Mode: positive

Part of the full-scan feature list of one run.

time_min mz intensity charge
2.01 1154.266 4.7e1 -
2.01 780.349 3.8e1 -
2.02 508.018 3.6e2 -
2.02 372.134 3.1e2 -
2.02 138.100 2.0e2 -
2.02 160.088 1.1e2 -
2.02 122.076 7.7e1 -
2.02 1156.255 6.6e1 -
2.04 210.073 2.8e2 -
2.04 192.062 7.0e1 -
2.07 133.114 7.8e1 -
2.09 496.150 6.4e1 -
2.14 141.967 4.0e1 -
2.16 141.004 6.0e1 -
2.19 229.171 3.7e1 -
2.23 101.972 4.9e1 -
2.33 538.155 3.3e2 -
2.38 500.143 2.0e2 -
2.41 146.071 3.2e2 -
2.41 522.034 2.4e2 -
2.41 129.044 6.7e1 -
2.41 101.049 3.9e1 -
2.43 226.082 4.1e2 -
2.43 206.078 6.4e1 -
2.43 174.107 5.3e1 -
2.45 210.087 1.3e2 -
2.52 143.968 1.4e2 -
2.52 139.996 3.6e1 -
2.53 145.964 6.8e1 -
2.57 166.095 2.7e2 -
2.62 385.127 2.4e2 -
2.62 521.011 1.7e2 -
2.62 120.088 1.4e2 -
2.62 534.994 1.0e2 -
2.62 537.001 9.5e1 -
2.62 519.004 3.7e1 -
2.67 158.089 3.5e1 -
2.77 158.971 6.8e1 -
2.87 400.165 1.3e3 1
2.87 536.051 6.1e2 1
2.87 188.120 4.4e2 1
2.87 456.090 1.1e2 -
2.87 170.109 9.7e1 -
2.87 296.026 8.3e1 -
2.87 458.087 6.8e1 -
2.87 575.055 5.0e1 -
2.89 192.152 3.6e2 -
2.89 221.098 3.6e1 -
3.01 246.988 2.0e2 -
3.01 288.017 1.7e2 -
3.01 130.073 1.0e2 -
3.01 157.985 8.7e1 -
3.06 773.255 2.0e2 -
3.08 485.145 5.0e2 -
3.08 186.974 4.8e1 -
3.08 101.972 4.3e1 -
3.11 160.088 3.6e1 -
3.16 478.006 5.7e2 -
3.16 480.001 3.1e2 -
3.16 162.050 1.1e2 -
3.20 357.072 4.8e1 -
3.21 117.968 7.2e1 -
3.26 141.002 4.5e1 -
3.28 115.971 1.5e2 -
3.30 158.973 6.5e1 1
3.30 138.987 4.8e1 -
3.33 100.514 1.3e2 -
3.37 551.070 1.6e2 -
3.38 907.322 4.7e3 1
3.38 415.189 1.2e3 -
3.38 416.186 7.7e2 1
3.38 253.127 6.7e2 -
3.38 381.161 6.4e2 -
3.38 989.279 6.0e2 -
3.38 254.121 4.8e2 1
3.38 1041.200 1.4e2 -
3.38 467.099 1.1e2 1
3.38 553.069 8.9e1 -
3.38 472.101 7.3e1 -
3.40 494.146 3.5e2 -
3.40 184.126 3.2e2 -
3.40 203.141 2.4e2 -
3.40 185.133 1.4e2 -
3.40 204.137 1.0e2 -
3.40 138.136 8.2e1 -
3.42 1000.149 2.3e2 -
3.42 554.064 5.8e1 -
3.43 207.069 7.3e2 -
3.43 369.131 5.4e2 1
3.43 130.073 4.0e2 1
3.43 505.015 3.6e2 -
3.43 422.047 6.4e1 -
3.43 509.005 5.2e1 -
3.43 712.124 4.5e1 -
3.52 158.970 6.3e1 -
3.52 117.967 6.3e1 -
3.52 138.987 4.5e1 -
3.57 758.265 3.3e3 1
3.57 611.194 1.5e3 1
3.57 449.131 1.0e3 1
3.57 193.060 4.0e2 -
3.57 355.121 2.9e2 -
3.57 813.181 2.3e2 -
3.57 786.711 1.6e2 -
3.57 667.120 1.4e2 -
3.57 904.326 7.8e1 -
3.57 811.173 7.6e1 -
3.57 129.063 4.6e1 -
3.62 677.355 7.6e1 -
3.62 465.126 6.3e1 -
3.64 147.053 1.5e2 -
3.64 165.064 1.0e2 -
3.66 145.964 6.0e1 -
3.66 141.003 5.6e1 -
3.66 184.996 4.4e1 -
3.67 186.979 5.6e1 -
3.69 184.999 4.5e1 -
3.69 133.983 4.3e1 -
3.71 143.968 1.2e2 -
3.71 101.973 4.3e1 -
3.76 595.197 5.2e3 1
3.76 433.135 3.1e3 1
3.76 1537.439 5.0e2 -
3.76 769.720 5.0e2 1
3.76 744.283 4.2e2 -
3.76 1540.438 2.0e2 -
3.76 1231.301 6.5e1 -
3.76 835.196 3.6e1 -
3.77 741.264 2.8e4 1
3.77 797.189 3.2e2 -
3.77 1229.310 1.1e2 -
3.77 794.185 1.1e2 1
3.77 845.183 8.8e1 -
3.77 653.118 7.3e1 -
3.77 648.115 6.3e1 -
3.77 1227.299 4.1e1 -
3.79 129.063 3.9e1 -
3.84 489.072 1.1e2 -
3.84 868.169 7.8e1 -
3.86 660.349 8.6e2 1
3.86 225.087 5.9e2 -
3.86 386.142 1.5e2 -
3.86 440.064 1.3e2 -
3.86 176.980 1.2e2 -
3.86 237.003 8.8e1 -
3.86 224.080 8.3e1 -
3.86 387.142 7.3e1 -
3.86 443.072 4.6e1 -
3.86 498.290 4.3e1 -
3.86 490.082 3.4e1 -
3.88 207.075 7.2e2 -
3.88 141.967 3.6e1 -
3.89 600.325 4.6e2 1
3.89 596.205 1.8e2 -
3.98 630.338 2.4e2 1
3.98 373.147 3.9e1 -
4.00 611.192 1.6e4 1
4.00 449.130 1.3e3 1
4.00 225.089 7.7e1 -
4.00 667.123 5.2e1 -
4.01 639.148 5.5e2 2
4.01 1277.298 5.1e2 -
4.01 713.125 2.1e2 -
4.01 664.110 1.8e2 -
4.01 643.189 1.6e2 1
4.01 715.121 1.0e2 -
4.01 706.357 9.5e1 -
4.01 505.057 9.4e1 -
4.01 447.114 5.8e1 -
4.01 773.256 5.7e1 -
4.01 720.375 4.2e1 -
4.01 690.361 4.1e1 -
4.03 660.351 1.0e3 1
4.03 530.274 1.1e2 -
4.03 665.101 6.1e1 1
4.03 448.117 3.8e1 -
4.06 741.262 2.5e2 -
4.10 518.053 3.4e1 -
4.11 627.190 4.1e3 1
4.11 581.179 2.7e3 -
4.11 303.064 1.6e3 -
4.11 465.126 7.0e2 1
4.11 683.111 4.6e2 -
4.11 304.071 3.1e2 -
4.11 381.053 2.7e2 -
4.11 583.190 2.3e2 -
4.11 685.107 2.1e2 -
4.11 757.259 1.9e2 1
4.11 680.103 1.8e2 1
4.11 985.168 1.3e2 -
4.13 301.054 6.6e1 -
4.15 788.273 3.6e1 -
4.20 711.251 1.4e2 -
4.20 787.268 1.0e2 -
4.22 141.005 4.1e1 -
4.23 158.972 7.5e1 -
4.25 117.967 7.1e1 -
4.25 746.340 3.4e1 -
4.28 433.134 1.5e3 1
4.28 1245.307 8.2e2 1
